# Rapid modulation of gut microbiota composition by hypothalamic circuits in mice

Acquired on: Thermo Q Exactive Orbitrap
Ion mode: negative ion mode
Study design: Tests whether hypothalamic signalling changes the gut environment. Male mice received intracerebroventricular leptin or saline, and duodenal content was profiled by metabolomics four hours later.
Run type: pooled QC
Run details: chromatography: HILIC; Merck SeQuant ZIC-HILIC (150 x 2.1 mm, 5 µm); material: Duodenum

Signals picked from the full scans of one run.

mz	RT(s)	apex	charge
62.9853	1108	3.9e4	-
173.0577	1108	3.2e4	-
91.0274	1111	4.2e5	-
202.1206	1111	1.5e5	-
211.9142	1111	7.1e4	-
403.3068	1111	6.3e4	-
188.9338	1111	5.3e4	-
260.1363	1114	2.4e5	-
157.9773	1114	1.5e5	-
84.0097	1114	3.3e4	-
152.9971	1117	2.7e4	-
91.0137	1121	1.6e5	-
115.0414	1121	6.4e4	-
159.9731	1124	7.4e4	-
216.1357	1124	7.2e4	-
91.0271	1127	3.8e5	-
209.0673	1127	1.9e5	-
177.0414	1127	6.3e4	-
88.0045	1127	5.3e4	-
74.0249	1127	4.9e4	-
131.0475	1127	4.5e4	-
119.0361	1130	6.6e4	-
192.0676	1130	5.6e4	-
112.0417	1133	4.5e4	-
239.0776	1133	4.2e4	-
248.0779	1133	3.4e4	-
142.9978	1133	3.2e4	-
159.0674	1133	3.1e4	-
90.9817	1137	3.4e5	-
232.1305	1137	2.2e5	-
137.0368	1137	4.7e4	-
183.8492	1137	4.0e4	-
143.0363	1137	4.0e4	-
182.8976	1137	3.6e4	-
136.9111	1137	3.5e4	-
185.8460	1137	2.9e4	-
187.9352	1140	3.3e4	-
190.9293	1143	7.7e5	-
241.8992	1143	7.7e5	-
90.9812	1143	4.4e5	-
243.8993	1143	3.9e5	-
212.8854	1143	2.5e5	-
146.9398	1143	2.2e5	-
122.8955	1143	1.9e5	-
136.8644	1143	1.9e5	-
245.8947	1143	1.7e5	-
224.9092	1143	1.1e5	-
235.9265	1143	9.9e4	-
194.9249	1143	8.4e4	-
248.8872	1143	3.7e4	-
265.8771	1143	3.0e4	-
259.8158	1146	6.1e4	-
162.9834	1146	3.6e4	-
229.9374	1146	2.9e4	-
125.0257	1149	7.3e4	-
195.8118	1149	7.2e4	-
146.9246	1149	5.5e4	-
156.0676	1149	3.9e4	-
132.0679	1149	3.8e4	-
102.0206	1153	2.7e5	-
144.0314	1153	1.4e5	-
157.8845	1153	5.3e4	-
170.8343	1156	3.1e5	-
168.8372	1156	2.1e5	-
197.8529	1156	1.5e5	-
152.9972	1156	3.6e4	-
91.0277	1159	4.6e5	-
71.0139	1159	2.2e5	-
158.0582	1159	1.6e5	-
195.8560	1159	1.5e5	-
172.8311	1159	1.5e5	-
199.8505	1159	7.6e4	-
117.0571	1159	6.1e4	-
137.0468	1159	4.9e4	-
199.8876	1159	4.3e4	-
173.9665	1159	4.0e4	-
214.9542	1159	3.4e4	-
217.8782	1159	2.6e4	-
91.0268	1162	3.0e5	-
109.0420	1162	6.6e4	-
104.9551	1162	6.5e4	-
90.9850	1162	6.3e4	-
188.8956	1166	6.1e4	-
118.9053	1166	5.3e4	-
113.0006	1166	5.1e4	-
226.9097	1166	5.0e4	-
174.8298	1166	4.9e4	-
84.9437	1166	4.4e4	-
170.8850	1166	3.8e4	-
292.9866	1166	3.4e4	-
209.9197	1166	3.1e4	-
68.9958	1169	3.0e5	-
187.8529	1169	5.5e4	-
91.0282	1172	3.9e5	-
289.9020	1172	5.1e4	-
185.8665	1175	4.6e5	-
187.8731	1175	5.8e4	-
173.0941	1175	5.5e4	-
140.0366	1175	4.2e4	-
74.0249	1175	4.1e4	-
